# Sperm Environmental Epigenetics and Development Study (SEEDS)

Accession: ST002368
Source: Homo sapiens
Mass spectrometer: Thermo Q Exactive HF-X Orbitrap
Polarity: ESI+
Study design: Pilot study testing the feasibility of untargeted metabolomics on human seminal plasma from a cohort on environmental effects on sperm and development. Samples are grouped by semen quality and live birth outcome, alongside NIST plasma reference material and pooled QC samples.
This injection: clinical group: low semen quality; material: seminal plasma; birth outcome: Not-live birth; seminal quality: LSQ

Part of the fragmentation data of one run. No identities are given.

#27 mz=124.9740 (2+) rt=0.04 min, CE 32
**BIG PEAKS (>40%)** 124.9737, 111.0232, 97.0280
**MID-SIZE PEAKS (10-40%)** 82.0653, 88.9523, 133.9794, 97.0072, 97.0397, 108.0441, 92.9001, 80.0495, 69.0337, 93.0116, 79.0543, 78.9971, 97.0761, 128.9856, 89.9399, 84.0445, 97.0639, 88.9316, 107.0616

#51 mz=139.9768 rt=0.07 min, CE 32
**BIG PEAKS (>40%)** 74.0965
**MID-SIZE PEAKS (10-40%)** 96.0782, 114.0892
**SMALL PEAKS (<10%)** 130.9823, 94.0646, 112.0758, 122.0596, 93.9364, 112.0388, 96.9625, 129.9872

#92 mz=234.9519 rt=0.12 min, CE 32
**BIG PEAKS (>40%)** 234.9517
**SMALL PEAKS (<10%)** 216.9419, 220.9427, 102.0547, 202.9702, 57.0702

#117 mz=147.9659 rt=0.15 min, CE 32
**BIG PEAKS (>40%)** 103.9393
**MID-SIZE PEAKS (10-40%)** 121.9503, 84.9598, 130.0297, 53.9394, 111.0238, 69.9345, 70.9421, 119.9444, 121.0279, 129.9468, 86.0957, 133.9426, 90.9477, 130.0856, 102.0912, 120.0568

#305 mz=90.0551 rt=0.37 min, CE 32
**BIG PEAKS (>40%)** 72.0809
**MID-SIZE PEAKS (10-40%)** 72.9372
**SMALL PEAKS (<10%)** 71.9294, 70.0654, 71.9516, 90.0556, 57.0576

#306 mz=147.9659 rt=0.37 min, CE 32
**BIG PEAKS (>40%)** 103.9395
**MID-SIZE PEAKS (10-40%)** 130.0299, 84.9602, 53.9395, 121.9510, 102.0917, 111.0240, 130.0870, 120.0550, 69.9341, 133.9424, 129.9473, 125.0031, 72.9381

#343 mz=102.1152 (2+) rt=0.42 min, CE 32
**BIG PEAKS (>40%)** 71.0731, 72.0809, 85.0888
**MID-SIZE PEAKS (10-40%)** 58.0654, 112.1122, 57.0577, 84.0810, 84.9598
**SMALL PEAKS (<10%)** 71.5748, 129.1392, 85.5909, 70.0656, 73.0849, 113.1165, 146.1655, 57.5592, 75.0916

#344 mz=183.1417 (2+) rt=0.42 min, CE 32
**BIG PEAKS (>40%)** 112.1121, 129.1389, 98.0965, 84.0810, 58.0654, 126.6072
**MID-SIZE PEAKS (10-40%)** 69.0338, 103.1229, 97.0288, 147.6123, 61.0288, 158.0815, 156.6178, 176.0919, 72.0809, 86.0602, 120.6073, 135.1201, 203.2231, 132.6070, 155.1543, 105.6017

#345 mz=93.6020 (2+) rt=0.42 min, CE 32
**BIG PEAKS (>40%)** 71.0731, 112.1122, 57.0576
**MID-SIZE PEAKS (10-40%)** 72.0809, 84.0809, 58.0655, 85.0888
**SMALL PEAKS (<10%)** 70.0654, 71.5749, 113.1155, 57.5595, 56.0498, 129.1394, 85.5906, 55.0547, 98.0971, 73.0839

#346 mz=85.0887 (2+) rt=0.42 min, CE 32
**BIG PEAKS (>40%)** 71.0731, 57.0576, 70.0653, 112.1122
**MID-SIZE PEAKS (10-40%)** 71.9520, 56.0498, 55.0545
**SMALL PEAKS (<10%)** 85.0892, 58.0655, 71.5748, 56.9650, 72.0811, 57.5594, 113.1161, 67.0544, 83.0858, 98.0964, 57.0335, 66.8671, 87.0366

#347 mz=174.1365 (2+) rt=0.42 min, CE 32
**BIG PEAKS (>40%)** 112.1123, 98.0965, 129.1388, 84.0808
**MID-SIZE PEAKS (10-40%)** 58.0653, 69.0337, 97.0287, 176.0922, 158.0813, 86.0601, 72.0808, 103.1234, 126.6069, 70.0656, 85.0287, 147.6136, 132.6090, 156.6187, 155.1548, 120.6077, 105.6023, 61.0289

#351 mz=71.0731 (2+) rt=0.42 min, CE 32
**BIG PEAKS (>40%)** 55.0546, 84.0809, 57.0576, 56.0498
**MID-SIZE PEAKS (10-40%)** 112.1123, 58.0655, 71.0742, 67.0545, 82.0653, 68.0499
**SMALL PEAKS (<10%)** 83.0856, 57.5592, 85.0846, 98.0964, 53.0391, 113.1154, 53.0025, 86.0972, 69.0574, 51.0225, 106.5597, 81.1691

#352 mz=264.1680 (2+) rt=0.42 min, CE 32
**BIG PEAKS (>40%)** 176.0920, 98.0965, 84.0809
**MID-SIZE PEAKS (10-40%)** 186.1368, 158.0816, 246.1570, 255.1633, 69.0338, 129.1387, 112.1127, 237.1527, 221.1500, 97.0284, 96.0810, 98.0838, 195.1429, 99.0441, 316.2234, 298.2122, 72.0808, 127.0387
**SMALL PEAKS (<10%)** 85.0284

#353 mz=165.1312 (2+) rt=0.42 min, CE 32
**BIG PEAKS (>40%)** 118.9429, 112.1124, 74.9529, 104.9635
**MID-SIZE PEAKS (10-40%)** 98.0967, 90.9480, 84.0809, 136.9538, 58.0654, 132.9581, 88.9685, 158.0818, 72.9373, 88.9325, 129.1393, 100.9324, 132.6073, 72.0808, 146.9374, 156.6181, 126.6078, 105.9349

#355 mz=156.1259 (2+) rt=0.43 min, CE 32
**BIG PEAKS (>40%)** 112.1122, 84.0808, 147.6127
**MID-SIZE PEAKS (10-40%)** 58.0654, 69.0336, 98.0965, 72.0809, 133.6166, 126.1153, 98.5940, 133.5959, 110.0962, 129.1393, 124.5920, 118.1052, 70.0652, 128.9870, 110.0599, 71.0731, 85.0760, 183.1129, 138.6065

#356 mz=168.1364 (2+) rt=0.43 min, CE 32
**BIG PEAKS (>40%)** 105.9349, 149.9612
**MID-SIZE PEAKS (10-40%)** 123.9455, 117.9349, 89.9400, 71.9295, 72.9372, 131.9504
**SMALL PEAKS (<10%)** 90.9479, 55.9346, 135.9459, 112.1127, 107.9513, 98.0966, 146.0810, 73.9448, 84.0809, 129.1396, 58.0656, 106.9423, 69.0336, 130.9430

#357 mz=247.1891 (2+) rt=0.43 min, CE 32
**BIG PEAKS (>40%)** 84.0808, 129.1387, 112.1123, 130.0864, 147.1128
**MID-SIZE PEAKS (10-40%)** 203.2220, 128.0705, 98.0963, 127.1245, 176.0907, 58.0657, 225.1229
**SMALL PEAKS (<10%)** 227.2226, 153.1392, 213.1245, 229.0006, 174.1370, 86.0969, 72.0811, 85.0846, 110.0970, 228.9131

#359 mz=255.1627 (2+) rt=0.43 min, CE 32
**BIG PEAKS (>40%)** 176.0918, 98.0965, 84.0809, 158.0814, 186.1362
**MID-SIZE PEAKS (10-40%)** 69.0339, 112.1121, 98.0836, 129.1386, 246.1568, 96.0810, 97.0287, 99.0443, 221.1487, 177.1314, 298.2125, 215.6312, 127.0390, 72.0806, 195.1428
**SMALL PEAKS (<10%)** 237.1540, 164.9001

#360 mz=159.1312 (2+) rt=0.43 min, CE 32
**BIG PEAKS (>40%)** 130.9819, 144.9976, 116.9663
**MID-SIZE PEAKS (10-40%)** 80.9451, 156.9975, 112.9713, 98.9556, 112.1122, 129.1390, 98.0965, 141.0018, 145.9688
**SMALL PEAKS (<10%)** 70.0292, 146.0807, 96.9629, 84.0811, 154.9815, 58.0656, 131.9531, 94.9607, 126.9871, 140.9664

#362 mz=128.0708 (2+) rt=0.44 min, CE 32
**BIG PEAKS (>40%)** 112.1121
**MID-SIZE PEAKS (10-40%)** 84.0808, 82.0651, 128.0710, 72.0809
**SMALL PEAKS (<10%)** 58.0653, 57.0451, 100.0761, 86.0599, 70.0652, 84.0443, 55.0544, 110.0600, 69.0334, 85.0851, 86.0966, 85.0749

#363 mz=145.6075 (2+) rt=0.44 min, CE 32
**BIG PEAKS (>40%)** 72.0808
**MID-SIZE PEAKS (10-40%)** 112.1122, 129.1386
**SMALL PEAKS (<10%)** 75.0920, 58.0653, 84.0809, 99.0435, 71.0732, 92.0781, 84.9596, 130.9821, 112.1387

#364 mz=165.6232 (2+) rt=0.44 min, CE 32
**BIG PEAKS (>40%)** 112.1122, 118.9427, 98.0965, 74.9529, 84.0807
**MID-SIZE PEAKS (10-40%)** 104.9633, 58.0654, 90.9482, 158.0813, 72.9374, 72.0810, 132.9581, 136.9539, 88.9684, 129.1390, 156.6170, 70.0653, 100.9327, 88.9324, 105.9348, 132.6079, 56.9424

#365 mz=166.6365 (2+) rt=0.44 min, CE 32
**BIG PEAKS (>40%)** 84.9597, 112.1121, 149.6099, 86.0600, 84.0444, 129.1385
**MID-SIZE PEAKS (10-40%)** 84.0807, 85.0886, 58.0653, 98.0965, 130.0500, 120.0818, 110.0964, 139.0178, 72.0809, 147.9655, 103.9394, 121.0083, 115.1228, 187.1081, 98.0599, 106.9640

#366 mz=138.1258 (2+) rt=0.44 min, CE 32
**BIG PEAKS (>40%)** 98.0964, 112.1120, 58.0654, 84.0807, 96.0443, 121.0282, 72.0809
**MID-SIZE PEAKS (10-40%)** 110.0588, 85.0891, 95.0496, 155.1538, 71.0733, 130.0869, 91.9406, 95.0858, 124.5923, 92.9482, 70.0654, 121.1008, 93.0697, 82.0648, 69.0333

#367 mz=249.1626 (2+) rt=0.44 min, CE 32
**BIG PEAKS (>40%)** 110.0715, 84.0808, 129.1025, 60.0446
**MID-SIZE PEAKS (10-40%)** 73.0282, 129.1373, 106.0497, 166.0970, 239.1155, 98.0962, 329.1836, 216.1344, 146.0820
**SMALL PEAKS (<10%)** 242.8018, 174.9007, 112.1125, 320.1844, 195.0884, 84.9599, 57.0339, 128.0704, 237.1277

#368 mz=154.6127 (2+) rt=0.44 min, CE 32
**BIG PEAKS (>40%)** 135.9455, 98.0964
**MID-SIZE PEAKS (10-40%)** 112.1121, 72.0809, 118.9428, 90.9478, 84.0808, 107.9506, 108.9593, 116.9664, 55.9347, 106.9435, 117.9349, 136.9527, 80.9449, 125.9612, 92.0782, 72.9373, 105.0859, 74.9528, 113.0188, 89.9401

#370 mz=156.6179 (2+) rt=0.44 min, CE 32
**BIG PEAKS (>40%)** 112.1121, 84.0809
**MID-SIZE PEAKS (10-40%)** 98.0966, 147.6126, 69.0336, 72.0809, 58.0654, 128.9864, 129.1384, 110.0743, 85.0762, 133.6168, 143.0019, 70.0652, 98.5937, 118.1055, 71.0733
**SMALL PEAKS (<10%)** 94.0651, 133.5962, 81.0338, 110.0965, 119.6000

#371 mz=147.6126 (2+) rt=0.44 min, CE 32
**BIG PEAKS (>40%)** 73.0844, 72.0809, 113.1156, 112.1123
**MID-SIZE PEAKS (10-40%)** 130.1422, 84.0809, 118.9422, 90.9479, 74.9528, 69.0335, 103.9396, 56.9422, 58.0655, 138.6071, 98.0964, 147.6126
**SMALL PEAKS (<10%)** 136.9533, 75.0917, 130.0861, 88.9320, 133.5963, 124.5920

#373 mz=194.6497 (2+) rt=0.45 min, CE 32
**BIG PEAKS (>40%)** 112.1120, 84.0808, 129.1388
**MID-SIZE PEAKS (10-40%)** 98.0967, 126.0550, 176.9825, 84.0446, 147.1197, 132.6077, 58.0655, 124.0763, 135.0443, 126.1151, 72.9371, 90.9482, 98.0840, 147.9662, 179.9560, 135.9458, 70.0657, 161.9455, 149.0603

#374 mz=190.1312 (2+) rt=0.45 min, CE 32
**BIG PEAKS (>40%)** 110.0716, 84.0808, 176.0981, 98.0964, 112.1124, 172.0611
**MID-SIZE PEAKS (10-40%)** 129.1395, 103.1227, 58.0653, 144.9573, 144.1020, 72.9369, 105.9338, 175.9625, 162.9694, 162.1011, 70.0651, 217.6333, 72.0805, 90.9473, 143.9711, 197.1031

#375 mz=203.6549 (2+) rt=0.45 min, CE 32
**BIG PEAKS (>40%)** 129.1388, 112.1122
**SMALL PEAKS (<10%)** 84.0808, 130.1421, 58.0654, 110.0711, 113.1155, 72.0808, 152.5794, 84.0446

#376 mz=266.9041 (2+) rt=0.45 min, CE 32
**BIG PEAKS (>40%)** 110.0717, 129.1024, 84.0810, 249.2039, 156.0768
**MID-SIZE PEAKS (10-40%)** 364.7044, 84.0448, 221.1028, 249.0936, 249.1463, 285.0165, 499.2626, 236.1016, 262.6504, 112.1131, 216.1359
**SMALL PEAKS (<10%)** 198.1241, 305.6815, 355.7033, 208.8810, 74.0602, 205.0984

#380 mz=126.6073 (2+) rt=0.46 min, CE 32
**BIG PEAKS (>40%)** 84.0809, 98.9420, 82.9470, 84.0445
**MID-SIZE PEAKS (10-40%)** 80.9315, 108.0446, 112.1121, 97.0705, 109.0277, 113.0188, 70.0652, 130.9822, 144.9480, 80.0496, 96.0445, 58.0651, 98.0967, 124.0762, 71.0728
**SMALL PEAKS (<10%)** 77.0545, 98.0782, 81.0334

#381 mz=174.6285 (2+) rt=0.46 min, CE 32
**BIG PEAKS (>40%)** 112.1123, 98.0965, 84.0809, 129.1386
**MID-SIZE PEAKS (10-40%)** 58.0654, 69.0335, 97.0288, 72.0810, 103.1230, 86.0599, 158.0817, 70.0654, 85.0284, 126.6070, 120.6073, 132.6077, 155.1553
**SMALL PEAKS (<10%)** 156.6194, 105.6026, 147.6131, 98.0837, 61.0287

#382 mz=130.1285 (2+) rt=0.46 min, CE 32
**BIG PEAKS (>40%)** 113.1157
**MID-SIZE PEAKS (10-40%)** 84.9598, 84.0809, 85.0843, 112.1122, 84.0444, 72.0809
**SMALL PEAKS (<10%)** 73.0844, 58.0655, 102.9374, 86.9430, 59.0687, 98.0964, 84.9276, 102.9696, 70.0652, 71.0738, 101.9402, 88.0762, 85.9454, 88.9523, 83.9298

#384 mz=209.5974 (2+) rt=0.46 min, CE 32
**BIG PEAKS (>40%)** 84.0809
**MID-SIZE PEAKS (10-40%)** 141.0750, 150.0804, 112.1124, 149.5758, 227.0214, 126.0551, 229.0025, 110.0720, 129.1378, 190.9477, 110.0961, 129.1029, 84.0446, 98.0970, 128.0680, 156.0765
**SMALL PEAKS (<10%)** 149.9621, 141.5676, 127.1236, 58.0657, 138.0551

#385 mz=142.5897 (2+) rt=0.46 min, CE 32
**BIG PEAKS (>40%)** 110.0715
**MID-SIZE PEAKS (10-40%)** 84.0808, 83.0423, 98.9596, 111.0742
**SMALL PEAKS (<10%)** 156.0766, 130.0865, 155.0930, 67.0544, 84.9440, 85.0650, 83.0596, 100.9389, 128.9336, 93.0449, 142.5899, 85.0840, 138.0665, 95.0491, 97.0579, 221.1397, 82.0526

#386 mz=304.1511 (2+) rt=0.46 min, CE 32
**BIG PEAKS (>40%)** 110.0714, 304.1556, 84.0810, 129.1026
**MID-SIZE PEAKS (10-40%)** 195.0876, 230.6250, 314.1354, 167.0935, 148.0603, 129.1376, 102.0551, 239.6311, 276.1552, 295.1441, 231.1234, 84.0447
**SMALL PEAKS (<10%)** 112.1120, 152.5793, 295.6387, 203.2251, 261.1600, 130.0516

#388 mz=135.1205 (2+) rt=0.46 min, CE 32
**BIG PEAKS (>40%)** 84.0809, 84.9598, 98.0970
**MID-SIZE PEAKS (10-40%)** 135.1195, 72.0809, 58.0654, 112.1121, 126.6072, 226.0902, 70.0654, 97.0704, 55.9348, 124.0759, 107.0494, 98.0789, 88.9530, 96.0809, 87.1012, 88.9902, 141.1030, 127.1236, 89.1077

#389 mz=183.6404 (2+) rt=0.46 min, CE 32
**BIG PEAKS (>40%)** 112.1123, 129.1388, 98.0965, 84.0809, 58.0654
**MID-SIZE PEAKS (10-40%)** 126.6074, 97.0287, 69.0337, 103.1227, 147.6122, 72.0810, 158.0806, 61.0289, 176.0915, 85.0287, 155.1552, 86.0600, 156.6184, 165.6254, 127.0396, 85.0886, 132.6079

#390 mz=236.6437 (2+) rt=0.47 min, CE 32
**BIG PEAKS (>40%)** 98.0965, 129.1388, 84.0810, 218.9484, 252.1036, 112.1123, 217.9521, 84.9597
**MID-SIZE PEAKS (10-40%)** 203.2236, 103.1233, 72.0811, 223.0635, 126.0220, 270.0628, 234.0937, 165.1017, 221.9325, 172.1803, 192.0318, 58.0653, 176.0916, 96.0805

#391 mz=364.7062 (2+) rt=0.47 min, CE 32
**BIG PEAKS (>40%)** 129.1388, 112.1123, 84.0809, 329.2545, 227.2234
**MID-SIZE PEAKS (10-40%)** 239.2230, 347.2661, 127.1232, 293.2347
**SMALL PEAKS (<10%)** 129.1025, 291.1910, 311.2444, 153.1388, 201.1234, 364.7051, 98.0964, 257.2334, 255.1682, 203.2226, 156.0773, 72.0808, 170.1656

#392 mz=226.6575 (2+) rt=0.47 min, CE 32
**BIG PEAKS (>40%)** 228.9992, 129.1389, 84.0809, 153.1386, 112.1122, 127.1233
**MID-SIZE PEAKS (10-40%)** 210.9903, 98.0963, 72.0807
**SMALL PEAKS (<10%)** 110.0966, 230.0015, 210.1950, 58.0652, 192.9797, 141.1403, 247.0120, 203.2234, 208.0332, 89.1072, 103.1227, 158.1648, 115.1233

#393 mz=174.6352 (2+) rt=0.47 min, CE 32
**BIG PEAKS (>40%)** 112.1122, 98.0966, 84.0809, 129.1389, 58.0654
**MID-SIZE PEAKS (10-40%)** 98.9597, 69.0337, 97.0285, 72.0810, 128.9341, 103.1232, 86.0601, 126.6075, 158.0815, 70.0652, 85.0286, 84.9438, 155.1544, 156.6180, 142.9496, 120.6073, 147.6126

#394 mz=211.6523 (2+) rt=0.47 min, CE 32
**BIG PEAKS (>40%)** 84.0809, 72.0809, 112.1121, 129.1388, 138.0912, 133.0732, 110.0720, 134.0709, 98.0962
**MID-SIZE PEAKS (10-40%)** 84.9600, 229.0013, 141.1027, 70.0654, 127.1229, 195.1498, 105.6020, 124.0756, 58.0656, 132.0656, 135.0700, 114.1159, 156.0760

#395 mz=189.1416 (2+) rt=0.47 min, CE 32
**BIG PEAKS (>40%)** 98.9597, 128.9338
**MID-SIZE PEAKS (10-40%)** 142.9485, 146.9446, 126.9753, 160.9603, 84.9443, 126.9553, 84.9601, 84.0808, 57.0340, 100.9392, 112.1124, 170.9654, 129.1388
**SMALL PEAKS (<10%)** 152.9708, 124.9590, 142.9700, 174.9397, 144.9853, 130.9336, 98.0967

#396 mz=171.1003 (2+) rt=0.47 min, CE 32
**BIG PEAKS (>40%)** 84.0809
**MID-SIZE PEAKS (10-40%)** 156.0770, 110.0715, 213.0984, 195.0879, 167.0930
**SMALL PEAKS (<10%)** 162.5871, 178.0611, 122.0713, 139.5843, 85.0846, 150.0662, 95.0606, 214.1008, 157.0798, 89.0711, 67.0544, 88.9524, 56.0498, 126.9732, 111.0747, 196.0938

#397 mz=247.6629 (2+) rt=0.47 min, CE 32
**BIG PEAKS (>40%)** 129.1388, 84.0809, 112.1122, 130.0864, 147.1130
**MID-SIZE PEAKS (10-40%)** 203.2229, 128.0706, 98.0966, 232.9285, 224.0926, 127.1230, 84.9597, 188.0651, 195.0716, 202.9216
**SMALL PEAKS (<10%)** 58.0654, 130.0526, 72.0810, 176.0918, 225.1266, 153.1392, 227.2227

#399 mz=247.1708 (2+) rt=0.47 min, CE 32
**BIG PEAKS (>40%)** 84.0808, 129.1388, 112.1122, 130.0864, 147.1129, 203.2232
**MID-SIZE PEAKS (10-40%)** 232.9276, 84.9598, 128.0704, 98.0963, 202.9227, 224.0937, 127.1228, 176.0918, 264.9238, 220.9342, 225.1248, 214.9178
**SMALL PEAKS (<10%)** 110.0727, 158.9281, 58.0656, 250.9382

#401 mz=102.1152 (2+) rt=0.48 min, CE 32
**BIG PEAKS (>40%)** 71.0731, 72.0809, 85.0887, 112.1122
**MID-SIZE PEAKS (10-40%)** 58.0654, 84.9597, 57.0576, 84.0808
**SMALL PEAKS (<10%)** 71.5747, 129.1398, 70.0654, 85.5909, 71.9517, 157.4184, 57.5594, 56.9651, 113.1153, 148.1615, 183.2221, 86.2154, 64.3846, 59.0570

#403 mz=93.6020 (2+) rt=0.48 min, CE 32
**BIG PEAKS (>40%)** 71.0730, 112.1122, 57.0576
**MID-SIZE PEAKS (10-40%)** 72.0809, 58.0653, 84.0807, 85.0887
**SMALL PEAKS (<10%)** 70.0653, 71.5749, 113.1151, 55.0546, 56.0497, 57.5591, 85.5904, 98.0963, 135.5524, 129.1390, 143.1205, 51.7066

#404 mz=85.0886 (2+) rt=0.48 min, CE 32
**BIG PEAKS (>40%)** 71.0731, 71.9519, 57.0576, 112.1123, 70.0653
**MID-SIZE PEAKS (10-40%)** 56.9650, 56.0497
**SMALL PEAKS (<10%)** 55.0545, 58.0654, 85.0881, 71.5749, 72.0813, 55.9576, 113.1156, 102.9701, 83.0862, 57.5595, 158.2599, 87.9065, 98.0971, 165.9009, 127.6856

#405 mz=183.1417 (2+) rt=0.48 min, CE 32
**BIG PEAKS (>40%)** 112.1123, 129.1386, 98.0966, 84.0809, 126.6074
**MID-SIZE PEAKS (10-40%)** 58.0655, 97.0283, 158.0810, 69.0339, 103.1232, 156.6174, 147.6138, 176.0922, 72.0808, 61.0289, 86.0602, 132.6077, 112.0758, 70.0656, 86.0969, 85.0884, 105.6023

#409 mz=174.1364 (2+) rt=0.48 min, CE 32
**BIG PEAKS (>40%)** 112.1120, 98.0964, 129.1389, 84.0809
**MID-SIZE PEAKS (10-40%)** 58.0654, 69.0337, 86.0602, 72.0806, 103.1229, 97.0288, 158.0824, 176.0937, 98.9602, 147.6138, 126.6084, 128.9333, 86.0966, 156.6188, 70.0654, 120.6076, 155.1535, 85.0285

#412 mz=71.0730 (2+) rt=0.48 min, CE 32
**BIG PEAKS (>40%)** 55.0546, 84.0809, 57.0576, 56.0498
**MID-SIZE PEAKS (10-40%)** 112.1120, 58.0655, 71.0739, 82.0653, 67.0546, 68.0501
**SMALL PEAKS (<10%)** 83.0857, 85.0843, 113.9510, 57.5594, 69.0576, 53.0389, 57.0171

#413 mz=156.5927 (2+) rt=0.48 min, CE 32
**BIG PEAKS (>40%)** 110.0715, 70.0652
**MID-SIZE PEAKS (10-40%)** 133.5899, 111.0791, 104.0656, 112.0872, 112.1121, 127.0687, 60.0559
**SMALL PEAKS (<10%)** 175.1193, 95.0604, 84.0805, 83.0602, 84.9436, 139.0744, 156.5921, 100.9387, 125.0760, 82.0523, 98.0965, 147.5872, 134.0907

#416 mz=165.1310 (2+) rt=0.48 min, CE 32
**BIG PEAKS (>40%)** 112.1122, 98.0965, 84.0809
**MID-SIZE PEAKS (10-40%)** 132.9985, 114.9879, 119.0188, 158.0815, 128.9339, 101.0081, 58.0655, 102.9592, 118.9422, 86.9929, 129.1386, 156.6183, 72.0809, 68.9821, 84.9442, 132.6074, 97.0282, 70.0654, 85.0889

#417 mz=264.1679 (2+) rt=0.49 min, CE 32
**BIG PEAKS (>40%)** 176.0919, 98.0966, 84.0808, 245.9131
**MID-SIZE PEAKS (10-40%)** 158.0816, 186.1361, 246.1551, 129.1390, 255.1681, 69.0340, 110.0727, 221.1529, 237.1518, 112.1123, 98.0837, 96.0808, 201.9249, 316.2232, 97.0287, 99.0442, 232.9250, 195.1417

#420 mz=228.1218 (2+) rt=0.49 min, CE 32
**BIG PEAKS (>40%)** 88.0394, 156.0772, 110.0716, 213.0985, 84.0809, 176.0923, 219.6082, 70.0289, 87.0554
**MID-SIZE PEAKS (10-40%)** 162.5868, 341.1933, 211.0962, 129.1023, 195.0880, 153.0891, 202.0889, 210.6039, 196.6068, 183.9124, 167.0927, 196.1091, 351.1749

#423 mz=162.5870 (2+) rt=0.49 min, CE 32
**BIG PEAKS (>40%)** 100.9584, 84.9597
**MID-SIZE PEAKS (10-40%)** 144.9483, 99.9608, 84.0808, 145.0347, 86.9428
**SMALL PEAKS (<10%)** 102.9377, 130.9328, 156.0770, 126.9371, 110.0715, 112.9217, 143.9509, 127.0240, 98.9861, 82.9470, 213.0966, 98.9419, 144.9929, 167.0926, 195.0873
